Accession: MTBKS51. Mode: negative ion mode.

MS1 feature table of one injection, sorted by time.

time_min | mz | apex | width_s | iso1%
9.84 | 112.986 | 7.1e0 | 5 | -
9.85 | 123.906 | 6.1e0 | 7 | -
9.86 | 134.897 | 2.3e1 | 4 | -
9.86 | 126.880 | 5.1e0 | 5 | -
9.88 | 103.922 | 1.9e1 | 8 | -
9.89 | 118.932 | 1.3e1 | 5 | -
9.91 | 485.272 | 3.9e1 | 10 | 39
9.91 | 141.869 | 9.1e0 | 5 | -
9.91 | 250.198 | 8.1e0 | 5 | -
9.92 | 134.893 | 2.4e1 | 3 | -
9.92 | 207.835 | 9.1e0 | 7 | -
9.93 | 531.271 | 2.9e1 | 4 | -
9.93 | 160.846 | 1.7e1 | 5 | -
9.93 | 114.937 | 1.6e1 | 12 | -
9.94 | 178.976 | 1.2e1 | 5 | -
9.95 | 127.869 | 2.0e1 | 8 | -
9.95 | 168.985 | 6.1e0 | 6 | -
9.96 | 205.844 | 1.0e1 | 5 | -
9.97 | 137.009 | 3.7e1 | 12 | -
9.98 | 100.932 | 3.1e1 | 13 | -
9.98 | 124.893 | 5.1e0 | 6 | -
9.99 | 125.925 | 1.8e1 | 4 | -
9.99 | 161.866 | 1.3e1 | 2 | -
9.99 | 144.920 | 1.2e1 | 4 | -
9.99 | 378.783 | 6.6e0 | 5 | -
10.00 | 114.938 | 1.5e1 | 3 | -
10.00 | 123.907 | 9.6e0 | 4 | -
10.00 | 188.855 | 7.6e0 | 4 | -
10.00 | 405.273 | 1.2e1 | 3 | -
10.00 | 129.875 | 6.3e0 | 4 | -
10.01 | 134.987 | 1.1e1 | 6 | -
10.01 | 164.837 | 1.0e1 | 4 | -
10.01 | 122.899 | 9.5e0 | 11 | -
10.02 | 197.812 | 1.9e1 | 8 | -
10.02 | 103.924 | 1.6e1 | 4 | -
10.02 | 118.934 | 1.5e1 | 3 | -
10.02 | 179.840 | 3.0e0 | 6 | -
10.03 | 458.161 | 1.0e1 | 5 | -
10.03 | 218.867 | 7.1e0 | 5 | -
10.04 | 199.855 | 1.6e1 | 9 | -
10.05 | 162.835 | 1.2e1 | 6 | -
10.05 | 287.781 | 3.0e0 | 5 | -
10.06 | 144.923 | 1.4e1 | 2 | -
10.06 | 135.900 | 1.3e1 | 7 | -
10.07 | 127.869 | 2.4e1 | 6 | -
10.07 | 217.863 | 1.2e1 | 7 | -
10.07 | 183.011 | 1.0e1 | 4 | -
10.08 | 137.009 | 3.0e1 | 11 | -
10.08 | 117.926 | 2.2e1 | 5 | -
10.08 | 265.838 | 3.0e0 | 5 | -
10.09 | 102.949 | 2.7e1 | 18 | -
10.10 | 486.282 | 1.6e1 | 5 | -
10.10 | 178.979 | 8.1e0 | 4 | -
10.10 | 378.777 | 4.1e0 | 5 | -
10.10 | 180.872 | 3.2e0 | 3 | -
10.11 | 160.849 | 1.4e1 | 5 | -
10.11 | 146.940 | 1.7e1 | 6 | -
10.11 | 722.370 | 1.4e1 | 3 | -
10.11 | 206.975 | 1.2e1 | 6 | -
10.12 | 170.831 | 1.1e1 | 5 | -
10.12 | 199.802 | 8.2e0 | 5 | -
10.12 | 218.880 | 6.1e0 | 5 | -
10.15 | 162.989 | 1.0e1 | 5 | -
10.15 | 103.926 | 8.6e0 | 5 | -
10.15 | 168.837 | 7.5e0 | 5 | -
10.15 | 677.358 | 6.1e0 | 5 | -
10.16 | 175.871 | 5.1e0 | 5 | -
10.16 | 179.844 | 4.1e0 | 4 | -
10.16 | 117.931 | 2.5e1 | 18 | -
10.16 | 114.938 | 1.9e1 | 8 | -
10.16 | 136.896 | 1.5e1 | 4 | -
10.16 | 118.996 | 6.6e0 | 9 | -
10.17 | 173.873 | 1.2e1 | 6 | -
10.17 | 198.867 | 5.1e0 | 7 | -
10.18 | 676.352 | 1.7e1 | 7 | -
10.18 | 125.934 | 1.5e1 | 6 | -
10.20 | 405.276 | 1.8e1 | 2 | -
10.20 | 153.874 | 7.6e0 | 18 | -
10.21 | 103.918 | 1.0e1 | 4 | -
10.21 | 205.837 | 7.3e0 | 3 | -
10.22 | 160.845 | 2.2e1 | 6 | -
10.23 | 146.933 | 1.2e1 | 3 | -
10.24 | 675.363 | 3.6e1 | 7 | -
10.24 | 173.871 | 1.3e1 | 3 | -
10.25 | 721.356 | 2.1e1 | 4 | -
10.25 | 151.876 | 9.1e0 | 5 | -
10.26 | 144.919 | 1.5e1 | 6 | -
10.26 | 159.866 | 1.2e1 | 4 | -
10.26 | 179.846 | 8.1e0 | 6 | -
10.27 | 114.934 | 1.5e1 | 4 | -
10.28 | 102.952 | 2.1e1 | 5 | -
10.28 | 249.186 | 1.8e1 | 5 | -
10.28 | 200.863 | 6.1e0 | 4 | -
10.29 | 137.011 | 3.4e1 | 14 | -
10.29 | 162.842 | 1.6e1 | 8 | -
10.29 | 129.871 | 9.1e0 | 6 | -
10.30 | 125.874 | 4.2e1 | 36 | -
10.30 | 134.896 | 2.0e1 | 9 | -
10.31 | 103.918 | 1.1e1 | 3 | -
10.31 | 722.372 | 7.1e0 | 4 | -
10.32 | 135.900 | 9.1e0 | 4 | -
10.33 | 174.871 | 1.1e1 | 3 | -
10.33 | 153.876 | 8.1e0 | 3 | -
10.33 | 197.812 | 2.2e1 | 5 | -
10.34 | 162.983 | 1.1e1 | 7 | -
10.34 | 112.982 | 9.1e0 | 5 | -
10.34 | 155.868 | 7.1e0 | 5 | -
10.34 | 167.872 | 3.0e0 | 4 | -
10.34 | 975.405 | 3.0e0 | 4 | -
10.35 | 721.356 | 2.1e1 | 12 | -
10.35 | 486.280 | 8.1e0 | 6 | -
10.35 | 101.949 | 7.1e0 | 5 | -
10.36 | 125.930 | 1.7e1 | 6 | -
10.38 | 206.973 | 1.6e1 | 5 | -
10.38 | 143.860 | 7.1e0 | 3 | -
10.39 | 144.924 | 1.4e1 | 5 | -
10.39 | 262.871 | 6.1e0 | 5 | -
10.40 | 114.934 | 1.4e1 | 7 | -
10.40 | 183.016 | 1.3e1 | 7 | -
10.40 | 168.837 | 9.1e0 | 2 | -
10.40 | 129.875 | 8.1e0 | 4 | -
10.40 | 206.831 | 5.8e0 | 7 | -
10.41 | 160.843 | 1.7e1 | 7 | -
10.41 | 722.361 | 8.1e0 | 5 | -
10.41 | 163.871 | 8.1e0 | 4 | -
10.43 | 197.807 | 1.9e1 | 3 | -
10.43 | 178.977 | 9.8e0 | 3 | -
10.43 | 118.991 | 8.1e0 | 8 | -
10.44 | 100.932 | 3.5e1 | 22 | -
10.44 | 174.879 | 1.1e1 | 8 | -
10.45 | 137.008 | 2.6e1 | 2 | -
10.45 | 195.807 | 1.7e1 | 4 | -
10.45 | 178.984 | 9.8e0 | 7 | -
10.45 | 169.901 | 3.0e0 | 4 | -
10.45 | 406.269 | 3.0e0 | 4 | -
10.46 | 103.921 | 1.2e1 | 12 | -
10.46 | 182.857 | 9.1e0 | 5 | -
10.47 | 114.931 | 1.4e1 | 4 | -
10.47 | 199.804 | 1.1e1 | 7 | -
10.48 | 127.870 | 2.9e1 | 8 | -
10.48 | 134.897 | 2.2e1 | 4 | -
10.48 | 141.871 | 1.3e1 | 8 | -
10.48 | 164.838 | 9.9e0 | 5 | -
10.48 | 126.879 | 4.1e0 | 4 | -
10.49 | 207.835 | 1.0e1 | 4 | -
10.50 | 162.978 | 1.0e1 | 5 | -
10.51 | 675.362 | 3.2e1 | 13 | -
10.51 | 137.902 | 3.0e0 | 3 | -
10.52 | 160.846 | 2.0e1 | 14 | -
10.52 | 405.260 | 1.8e1 | 11 | -
10.52 | 418.978 | 1.0e1 | 5 | -
10.54 | 187.852 | 1.4e1 | 6 | -
10.55 | 102.946 | 2.1e1 | 4 | -
10.55 | 265.146 | 1.2e1 | 5 | -
10.56 | 195.814 | 2.3e1 | 7 | -
10.56 | 114.936 | 1.9e1 | 6 | -
10.58 | 134.897 | 3.2e1 | 4 | -
10.58 | 197.808 | 1.7e1 | 4 | -
10.58 | 112.984 | 8.1e0 | 6 | -
10.60 | 146.937 | 1.3e1 | 6 | -
10.62 | 183.011 | 1.4e1 | 3 | -
10.62 | 159.869 | 1.2e1 | 4 | -
10.62 | 135.904 | 9.8e0 | 2 | -
10.62 | 406.266 | 4.1e0 | 5 | -
10.62 | 119.914 | 3.0e0 | 4 | -
10.63 | 151.878 | 7.1e0 | 3 | -
10.63 | 174.832 | 7.1e0 | 8 | -
10.64 | 162.842 | 2.0e1 | 7 | -
10.64 | 144.925 | 1.2e1 | 4 | -
10.64 | 118.993 | 1.0e1 | 5 | -
10.64 | 163.868 | 5.8e0 | 6 | -
10.65 | 134.891 | 2.4e1 | 11 | -
10.65 | 125.930 | 1.8e1 | 8 | -
10.65 | 113.929 | 5.4e0 | 10 | -
10.66 | 125.873 | 3.2e1 | 8 | -
10.66 | 172.833 | 1.2e1 | 8 | -
10.69 | 162.988 | 1.0e1 | 5 | -
10.70 | 187.982 | 8.1e0 | 6 | -
10.70 | 112.987 | 5.1e0 | 8 | -
10.70 | 163.842 | 4.5e0 | 4 | -
10.70 | 169.897 | 3.0e0 | 5 | -
10.71 | 141.866 | 9.1e0 | 6 | -
10.71 | 405.277 | 1.3e1 | 3 | -
10.71 | 123.904 | 5.7e0 | 4 | -
10.71 | 227.800 | 5.1e0 | 6 | -
10.72 | 118.934 | 1.5e1 | 3 | -
10.72 | 101.942 | 1.4e1 | 4 | -
10.72 | 119.908 | 3.0e0 | 5 | -
10.73 | 215.871 | 7.1e0 | 5 | -
10.73 | 143.865 | 6.1e0 | 8 | -
10.73 | 113.924 | 5.6e0 | 4 | -
10.74 | 102.950 | 2.9e1 | 28 | -
10.74 | 437.941 | 6.1e0 | 10 | -
10.74 | 419.975 | 6.1e0 | 5 | -
10.75 | 172.826 | 1.1e1 | 4 | -
10.76 | 100.929 | 2.7e1 | 7 | -
10.76 | 485.291 | 1.0e1 | 6 | -
10.76 | 101.935 | 9.1e0 | 9 | -
10.77 | 207.838 | 1.2e1 | 7 | -
10.78 | 125.927 | 1.8e1 | 4 | -
